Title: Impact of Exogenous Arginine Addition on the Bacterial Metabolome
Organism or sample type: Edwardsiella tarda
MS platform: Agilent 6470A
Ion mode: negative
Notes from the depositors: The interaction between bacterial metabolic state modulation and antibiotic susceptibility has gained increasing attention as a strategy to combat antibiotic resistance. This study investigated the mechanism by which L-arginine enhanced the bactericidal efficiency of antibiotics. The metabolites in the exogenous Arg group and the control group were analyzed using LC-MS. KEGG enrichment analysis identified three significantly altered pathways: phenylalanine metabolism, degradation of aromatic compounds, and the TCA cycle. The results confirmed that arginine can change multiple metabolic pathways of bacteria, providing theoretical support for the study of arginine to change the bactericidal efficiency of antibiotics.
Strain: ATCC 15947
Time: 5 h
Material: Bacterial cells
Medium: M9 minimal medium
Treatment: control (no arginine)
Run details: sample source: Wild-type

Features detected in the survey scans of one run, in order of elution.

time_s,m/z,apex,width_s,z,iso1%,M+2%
287,102.9555,1.6e6,170,-,-,-
287,242.9428,1.5e6,40,-,-,-
287,129.9744,6.3e5,12,-,-,-
287,104.9525,6.4e5,119,-,-,-
288,817.7305,1.5e6,6,2,60,-
289,560.1443,2.3e6,8,2,50,-
289,484.5954,6.9e5,5,2,37,-
290,736.7037,1.8e6,5,2,58,-
290,595.6626,1.5e6,6,2,55,-
290,929.2417,1.1e6,5,2,71,-
290,655.6767,8.3e5,4,2,60,-
291,1272.8712,1.0e6,5,2,112,-
291,501.5870,7.8e5,4,2,35,-
291,1010.2680,7.2e5,6,2,76,-
291,1122.3108,7.0e5,5,-,-,-
291,1191.8446,3.0e6,4,2,104,-
291,516.1573,1.5e6,4,1,25,-
291,620.5965,1.1e6,4,2,46,-
291,1202.8354,6.2e5,5,2,79,-
291,1384.3833,5.8e5,5,1,76,-
291,572.1140,5.5e5,5,-,-,-
292,1110.8181,4.4e6,5,2,93,-
292,1040.7832,1.0e6,4,2,89,-
292,595.1417,6.6e5,4,-,-,-
292,1161.3587,3.0e6,3,2,88,-
292,1141.3032,1.8e6,5,2,100,-
292,959.7553,1.7e6,5,2,84,-
292,1303.3569,1.4e6,5,2,79,-
292,1121.8097,7.3e5,5,1,59,-
292,824.2133,6.1e5,6,2,56,-
293,767.2167,3.4e6,5,2,68,-
293,707.1950,2.2e6,5,2,56,-
293,782.6818,2.1e6,5,2,89,-
293,878.7291,2.0e6,6,2,81,-
293,1060.2769,1.9e6,5,2,93,-
293,785.2057,1.8e6,6,2,66,-
293,1222.3301,1.6e6,5,2,108,-
293,952.2728,1.0e6,4,2,112,-
293,189.0566,1.0e6,4,-,-,-
293,848.2480,8.8e5,5,2,69,-
293,863.7085,7.3e5,4,2,80,-
293,866.2320,7.0e5,4,2,70,-
293,189.1819,6.6e5,5,-,-,-
293,102.0316,6.5e5,4,-,-,-
293,1384.8848,6.3e5,6,-,-,-
294,871.2462,2.6e6,5,2,80,-
294,979.2486,2.0e6,4,2,89,-
294,626.1683,1.6e6,6,2,63,-
294,797.7027,1.2e6,5,2,114,-
294,1432.4332,8.0e5,4,2,146,-
294,707.2643,7.6e5,4,-,-,-
294,1403.9039,6.0e5,4,2,108,-
294,637.2472,6.0e5,4,-,-,-
294,719.2641,5.9e5,4,-,-,-
294,709.1930,4.3e6,6,2,67,-
294,732.2600,4.2e6,4,1,35,9
294,1241.8526,2.0e6,4,2,101,-
294,686.1896,1.6e6,5,2,64,-
294,1373.3882,1.5e6,5,1,60,20
294,701.6548,1.2e6,6,2,86,-
294,704.1788,1.2e6,6,2,59,-
294,1322.8791,9.9e5,5,2,116,-
294,490.1933,8.4e5,5,1,24,-
294,1351.9092,6.1e5,2,-,-,-
294,168.7998,5.9e5,5,-,-,-
295,394.1247,3.2e6,4,1,19,-
295,1160.8263,3.1e6,5,2,87,-
295,1130.3409,2.3e6,4,2,105,-
295,699.1417,1.2e6,5,1,33,-
295,1211.8674,1.2e6,4,1,33,-
295,1212.3663,7.8e5,3,-,-,-
295,628.1661,5.8e5,4,2,60,-
296,274.0928,2.5e6,4,1,13,-
296,662.2429,2.4e6,4,1,36,-
296,1027.3012,1.6e6,4,1,42,-
296,1049.3148,4.4e6,5,2,94,-
296,1079.7999,3.0e6,4,2,76,-
296,865.2482,1.2e6,4,1,40,-
296,641.2187,1.1e6,7,1,32,-
296,979.7813,6.0e5,4,-,-,-
297,545.1496,4.7e6,4,1,25,-
297,477.1716,3.0e6,4,1,21,-
297,998.7735,2.5e6,4,2,66,-
297,917.7468,2.3e6,4,-,-,-
297,817.2251,1.8e6,5,2,68,-
297,433.5676,1.2e6,5,2,37,-
297,898.2518,1.1e6,4,2,63,-
297,567.1312,8.7e5,4,1,27,-
297,770.2246,5.4e5,6,2,52,-
297,669.2139,8.3e5,4,1,37,-
297,1451.4222,6.3e5,4,1,51,-
298,725.2074,5.1e6,4,2,65,-
298,1203.4247,4.2e6,4,2,119,-
298,665.2424,4.1e6,6,1,35,8
298,132.5493,1.2e6,4,-,-,-
298,132.4935,1.1e6,4,-,-,-
298,783.2807,7.5e5,4,1,41,-
298,132.6049,7.5e5,4,-,-,-
298,771.4120,6.3e5,4,1,39,-
299,679.2579,4.1e6,5,1,35,8
299,567.1520,2.6e6,5,2,45,-
299,736.1983,1.4e6,4,2,54,-
299,522.5977,1.3e6,4,2,45,-
299,652.2105,1.1e6,4,1,30,-
299,918.2448,8.5e5,3,-,-,-
299,774.2088,6.7e5,3,-,-,-
299,294.0838,6.1e5,6,-,-,-
299,752.2260,4.1e6,4,1,38,-
299,134.8826,2.8e6,2,-,-,-
299,621.2430,8.9e5,8,1,17,-
300,601.2004,4.3e6,4,1,31,7
300,1213.6891,2.7e6,3,2,118,-
300,1476.0249,7.8e5,4,2,108,-
300,1251.3887,7.3e5,6,1,59,-
300,1265.3929,6.5e5,6,-,-,-
301,563.1021,8.9e5,5,-,-,-
301,1243.9130,7.1e5,6,1,48,-
302,303.4846,4.5e6,4,-,-,-
302,303.3592,4.3e6,4,-,-,-
302,303.6097,2.9e6,5,-,-,-
302,134.8865,2.7e6,3,-,-,-
302,1215.0206,1.9e6,4,-,-,-
302,1263.4013,1.9e6,5,2,141,-
302,303.4958,1.5e6,5,-,-,-
302,303.7347,1.5e6,5,-,-,-
302,303.3706,1.4e6,5,-,-,-
302,1212.6406,1.4e6,5,2,108,-
302,1205.9362,1.3e6,5,2,96,-
302,1200.9105,8.2e5,3,2,106,-
302,1219.1829,7.0e5,4,2,104,-
302,303.8597,6.2e5,4,-,-,-
302,303.7462,5.8e5,4,-,-,-
302,1235.4190,5.1e6,6,2,108,-
302,1232.4103,3.3e6,6,2,122,-
302,1239.8885,2.2e6,5,2,140,-
302,136.1041,1.7e6,6,-,-,-
302,136.0484,1.5e6,6,-,-,-
302,1215.0743,1.2e6,4,-,-,-
302,136.1598,1.0e6,6,-,-,-
302,815.9521,9.7e5,6,3,118,-
302,303.6212,9.4e5,5,-,-,-
302,1226.1748,9.1e5,3,2,109,-
302,1269.4103,7.6e5,6,2,105,-
302,590.7705,6.8e5,4,2,63,-
302,1212.7210,5.8e5,4,-,-,-
302,1219.4321,7.1e5,4,1,47,-
304,529.6057,4.5e6,7,2,55,-
304,997.0270,8.3e5,4,3,160,-
304,1243.4022,5.7e5,7,-,-,-
304,920.3750,5.1e6,4,1,48,13
304,1496.0472,2.8e6,4,2,133,-
304,1234.4426,7.2e5,3,-,-,-
304,920.8745,6.6e5,4,-,-,-
305,717.2949,3.1e6,4,1,36,8
305,597.2331,8.7e5,4,2,51,-
305,942.3582,6.4e5,4,1,37,-
306,179.0339,1.1e6,8,-,-,-
306,726.2130,6.7e5,4,1,28,-
306,698.7739,6.5e5,4,2,77,-
306,1011.0318,4.3e6,5,3,147,-
306,392.1458,2.7e6,4,1,18,-
306,376.0867,8.6e5,5,-,-,-
307,357.0887,3.3e6,5,1,11,-
307,616.1742,2.6e6,4,1,28,7
307,551.1626,2.3e6,4,1,27,-
307,1018.3583,9.9e5,5,3,114,-
307,712.2953,9.8e5,4,1,36,-
307,437.1785,9.0e5,5,1,17,-
307,535.0836,6.7e5,14,-,-,-
307,479.1776,2.0e6,4,1,25,-
307,824.4287,1.7e6,4,1,45,13
307,153.0183,7.2e5,4,-,-,-
307,336.0943,6.5e5,9,-,-,-
308,131.0337,1.6e6,6,-,-,-
308,854.4394,6.2e5,4,1,45,-
308,234.0436,5.7e5,4,-,-,-
308,276.0543,5.7e5,4,-,-,-
309,112.9867,1.7e6,4,-,-,-
309,144.9906,2.1e6,61,-,-,-
309,731.1694,1.2e6,6,1,28,-
309,164.9262,7.7e5,15,-,-,-
309,264.0735,7.5e5,4,-,-,-
310,505.1087,1.8e6,5,1,20,-
310,450.1626,1.2e6,4,1,21,15
310,204.0519,7.9e5,9,-,-,-
310,911.4603,6.5e5,4,2,113,-
310,750.1350,2.8e6,5,1,27,8
310,979.4763,6.3e5,4,1,55,-
311,784.1511,3.8e6,5,1,33,8
311,464.2774,3.0e6,18,1,24,-
311,677.2529,2.2e6,4,1,33,8
311,781.0649,8.7e5,15,1,33,-
311,737.3121,7.1e5,4,1,40,-
312,474.1724,3.6e6,4,1,20,-
312,635.2799,3.2e6,4,2,61,-
312,803.3957,1.8e6,4,1,42,11
312,281.0250,1.5e6,4,-,-,-
312,671.3430,9.0e5,4,2,73,-
312,716.3226,5.7e5,4,-,-,-
312,493.1933,5.5e5,4,-,-,-
